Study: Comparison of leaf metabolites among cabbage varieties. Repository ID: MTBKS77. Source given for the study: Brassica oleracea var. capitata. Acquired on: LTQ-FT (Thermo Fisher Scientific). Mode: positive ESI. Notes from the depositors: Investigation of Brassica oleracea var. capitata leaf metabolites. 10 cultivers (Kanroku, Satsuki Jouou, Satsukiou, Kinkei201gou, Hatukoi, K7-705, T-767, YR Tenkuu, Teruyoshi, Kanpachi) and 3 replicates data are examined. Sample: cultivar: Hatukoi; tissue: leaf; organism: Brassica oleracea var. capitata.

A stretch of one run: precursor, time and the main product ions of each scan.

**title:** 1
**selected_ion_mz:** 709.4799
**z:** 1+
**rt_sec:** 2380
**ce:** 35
m/z	Relative
596.4334	2
597.5561	100
611.2917	2
691.3961	3
END

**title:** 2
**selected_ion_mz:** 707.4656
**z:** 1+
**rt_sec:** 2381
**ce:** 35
m/z	Relative
521.4806	3
539.4927	3
559.3904	3
577.4655	3
595.4245	100
613.3521	9
END

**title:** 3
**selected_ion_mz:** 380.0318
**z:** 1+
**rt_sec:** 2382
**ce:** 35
m/z	Relative
311.9632	100
END

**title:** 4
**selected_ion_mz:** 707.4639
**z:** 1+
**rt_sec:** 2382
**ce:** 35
m/z	Relative
521.5106	3
539.5064	5
573.6094	2
577.6641	3
595.4985	100
613.5358	8
689.4797	3
END

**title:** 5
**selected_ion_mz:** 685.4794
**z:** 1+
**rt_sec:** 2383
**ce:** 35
m/z	Relative
219.2792	26
227.0054	5
261.1986	5
307.6815	13
317.2375	12
341.2861	16
352.4257	7
415.3058	9
448.4730	13
483.5599	18
486.9624	15
523.2269	38
537.1057	18
563.4686	5
567.4500	10
569.5671	20
573.6293	13
579.6171	8
587.4536	100
603.8266	31
605.3063	6
611.5095	33
627.3587	27
642.2450	14
653.4940	39
666.2372	11
676.4365	26
END

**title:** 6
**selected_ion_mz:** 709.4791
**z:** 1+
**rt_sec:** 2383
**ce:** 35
m/z	Relative
579.5064	2
596.7228	14
597.6024	100
611.3344	2
END

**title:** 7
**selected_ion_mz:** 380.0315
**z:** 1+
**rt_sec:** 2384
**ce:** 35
m/z	Relative
311.9431	100
END

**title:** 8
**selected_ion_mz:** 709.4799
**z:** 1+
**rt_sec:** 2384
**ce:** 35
m/z	Relative
579.3311	2
597.5159	100
691.4688	3
END

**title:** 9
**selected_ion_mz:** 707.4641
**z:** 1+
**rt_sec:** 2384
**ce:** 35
m/z	Relative
521.4453	4
539.4138	3
577.4687	2
595.4951	100
613.5853	6
END

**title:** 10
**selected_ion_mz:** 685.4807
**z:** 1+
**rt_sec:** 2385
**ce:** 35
m/z	Relative
235.8019	5
271.1573	10
299.2007	6
309.2681	10
317.3539	23
341.2704	3
345.2336	4
349.2462	17
369.1530	8
386.9445	6
391.4088	12
397.3509	9
405.3895	11
415.2708	4
429.5239	5
441.3573	4
455.2456	11
517.6863	12
573.4446	100
587.5176	78
636.4056	4
641.3441	15
657.1940	18
667.3277	55
668.6511	11
END

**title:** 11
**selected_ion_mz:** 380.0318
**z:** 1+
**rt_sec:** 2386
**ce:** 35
m/z	Relative
311.9316	100
END

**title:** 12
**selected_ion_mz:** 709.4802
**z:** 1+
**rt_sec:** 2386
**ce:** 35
m/z	Relative
597.4514	100
691.2780	3
END

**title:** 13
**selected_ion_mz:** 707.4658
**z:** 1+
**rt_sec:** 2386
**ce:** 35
m/z	Relative
521.5035	3
539.2072	3
559.4961	3
577.5119	4
595.4395	100
613.5526	7
END

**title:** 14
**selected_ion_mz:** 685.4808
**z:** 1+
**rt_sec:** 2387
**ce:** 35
m/z	Relative
287.0886	8
324.1452	20
331.3945	31
349.1755	35
350.0910	25
354.9890	8
368.1686	38
404.3111	12
423.2365	8
433.3759	13
441.3101	24
453.2939	35
472.4218	34
473.0742	11
487.0679	6
518.7331	20
542.3323	39
559.3813	12
571.5001	8
573.4394	100
587.4028	92
593.9529	85
611.3207	14
627.4489	16
637.3070	21
657.3785	21
658.1794	24
666.9616	67
667.6801	34
675.8129	26
END

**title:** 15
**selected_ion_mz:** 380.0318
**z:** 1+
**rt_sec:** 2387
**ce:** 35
m/z	Relative
311.9182	100
END

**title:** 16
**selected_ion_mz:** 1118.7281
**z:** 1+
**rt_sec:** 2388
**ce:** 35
m/z	Relative
451.2875	35
668.2567	100
693.4824	59
794.6604	19
842.5981	16
850.6990	22
1079.1770	39
END

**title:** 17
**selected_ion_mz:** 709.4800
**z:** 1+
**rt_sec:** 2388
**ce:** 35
m/z	Relative
579.5565	2
597.4177	100
611.4507	3
691.3668	3
END

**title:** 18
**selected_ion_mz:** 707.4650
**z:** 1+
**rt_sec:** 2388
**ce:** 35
m/z	Relative
521.4371	2
539.2750	3
577.4141	3
595.5047	100
609.4837	4
613.4842	5
675.3962	3
689.2919	2
END

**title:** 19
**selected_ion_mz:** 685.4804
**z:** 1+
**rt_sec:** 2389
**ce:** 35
m/z	Relative
279.0790	9
288.9792	5
309.7628	31
344.8231	4
349.2379	13
381.1467	14
401.8904	11
403.3062	8
405.1915	11
415.2778	17
423.1839	23
430.1498	8
446.8644	17
471.0010	12
473.2281	24
485.5298	5
512.8074	3
517.2885	16
573.4167	100
582.5298	9
587.5878	26
605.4531	20
625.1571	12
652.8735	8
653.7692	7
657.0897	29
667.5171	7
END

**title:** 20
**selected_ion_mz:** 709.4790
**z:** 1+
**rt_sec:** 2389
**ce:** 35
m/z	Relative
579.4400	3
597.4560	100
691.3762	3
END

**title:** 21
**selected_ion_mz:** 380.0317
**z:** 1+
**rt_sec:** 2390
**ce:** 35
m/z	Relative
311.8799	100
END

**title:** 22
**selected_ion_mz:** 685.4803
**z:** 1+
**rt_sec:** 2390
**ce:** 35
m/z	Relative
194.8655	4
240.9255	9
331.2671	14
349.1837	22
354.1835	9
387.2639	4
389.6693	7
404.8917	4
415.2112	7
421.3863	10
435.2544	36
473.0551	18
484.8889	11
573.4243	41
587.4785	100
600.9858	11
605.2473	55
626.6750	12
639.0764	6
649.4072	59
653.2314	19
667.5731	44
668.4959	5
END

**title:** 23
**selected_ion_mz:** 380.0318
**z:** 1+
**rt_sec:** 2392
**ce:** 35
m/z	Relative
311.9427	100
END

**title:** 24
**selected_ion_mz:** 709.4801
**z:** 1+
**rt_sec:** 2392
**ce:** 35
m/z	Relative
579.4173	4
596.7621	12
597.4819	100
691.4198	3
END

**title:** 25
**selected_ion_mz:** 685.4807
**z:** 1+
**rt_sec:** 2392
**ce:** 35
m/z	Relative
277.0655	4
309.2679	10
347.2655	3
349.0214	12
413.2316	7
423.0649	5
427.4745	7
429.4103	11
431.2438	4
447.2753	11
472.4127	15
505.2247	2
523.4092	5
524.3323	17
551.0429	3
553.6824	4
573.3659	100
580.2252	16
584.6079	3
587.3682	44
591.6547	6
598.4597	12
605.5399	10
606.8519	10
641.2791	8
642.0469	9
649.4235	23
652.8417	10
657.3997	12
658.2381	12
667.0628	73
END

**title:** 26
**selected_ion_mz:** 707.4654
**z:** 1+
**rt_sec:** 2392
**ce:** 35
m/z	Relative
333.3600	2
521.4282	3
539.4409	3
559.5054	5
595.4540	100
609.4413	3
613.5084	8
END

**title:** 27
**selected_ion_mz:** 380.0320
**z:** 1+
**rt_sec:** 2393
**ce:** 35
m/z	Relative
311.9535	100
END

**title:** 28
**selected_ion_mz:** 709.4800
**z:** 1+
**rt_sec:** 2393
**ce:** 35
m/z	Relative
579.4516	2
596.7202	14
597.4871	100
691.3683	3
END

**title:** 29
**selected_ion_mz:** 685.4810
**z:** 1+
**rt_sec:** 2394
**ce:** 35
m/z	Relative
261.1576	12
317.0542	24
349.1005	17
355.1995	4
405.0778	5
429.0833	7
473.2370	21
476.3585	25
518.4714	10
545.8384	12
573.3225	100
611.5770	5
647.3397	13
650.1317	5
653.2519	34
654.6824	9
667.7270	28
END

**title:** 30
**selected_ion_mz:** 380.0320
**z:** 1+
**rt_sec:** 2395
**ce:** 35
m/z	Relative
311.8873	100
END

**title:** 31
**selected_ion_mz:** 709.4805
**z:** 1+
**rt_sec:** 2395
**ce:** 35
m/z	Relative
597.3886	100
691.4077	3
END

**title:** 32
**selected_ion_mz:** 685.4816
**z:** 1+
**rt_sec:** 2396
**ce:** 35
m/z	Relative
228.9566	4
313.0632	6
317.2350	20
334.3601	5
342.3294	4
353.1525	2
363.0015	4
366.0134	12
394.3542	5
402.0889	8
404.2083	5
405.4250	10
423.1321	12
432.9368	4
444.9992	7
499.5419	6
507.3945	7
511.1882	9
517.4626	4
524.3106	11
537.1983	5
555.4068	6
557.3264	5
564.6451	4
565.5269	5
573.2944	100
574.0714	11
587.1559	67
591.6581	10
600.3945	26
628.3439	14
655.8184	3
657.1241	24
667.1605	43
END

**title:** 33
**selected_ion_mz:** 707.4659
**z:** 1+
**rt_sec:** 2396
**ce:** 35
m/z	Relative
521.4822	3
559.5543	3
577.4445	2
595.5596	100
613.5154	2
689.4156	4
END

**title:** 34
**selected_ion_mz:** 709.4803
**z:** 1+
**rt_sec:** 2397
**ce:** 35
m/z	Relative
579.2554	4
595.6992	3
597.4435	100
611.4005	2
691.4916	6
END

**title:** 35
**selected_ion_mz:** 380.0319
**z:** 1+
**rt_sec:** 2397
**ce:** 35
m/z	Relative
311.9156	100
END

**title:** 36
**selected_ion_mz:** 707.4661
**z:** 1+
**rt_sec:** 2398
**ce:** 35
m/z	Relative
521.5608	3
539.4583	3
559.4942	2
573.5718	2
577.3479	2
595.5401	100
613.5176	10
END

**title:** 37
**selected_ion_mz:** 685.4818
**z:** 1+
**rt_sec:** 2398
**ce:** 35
m/z	Relative
195.1407	9
282.0399	7
313.1203	4
349.0901	13
356.3466	12
367.1558	13
424.8171	14
427.2095	5
429.3036	3
430.1734	12
512.1559	12
565.2102	12
569.1788	12
573.6137	79
585.2316	14
587.3341	6
613.3124	15
639.3978	12
640.4600	16
652.1303	5
667.4499	100
END

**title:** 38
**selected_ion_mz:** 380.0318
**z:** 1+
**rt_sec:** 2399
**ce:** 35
m/z	Relative
311.9331	100
END

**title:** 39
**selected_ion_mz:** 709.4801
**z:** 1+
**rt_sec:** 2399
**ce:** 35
m/z	Relative
541.4075	2
596.8674	23
597.5213	100
611.4157	3
691.3789	5
END

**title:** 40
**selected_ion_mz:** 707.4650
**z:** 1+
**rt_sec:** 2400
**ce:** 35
m/z	Relative
521.3386	4
595.4484	100
609.0913	2
613.4966	5
689.4273	3
END
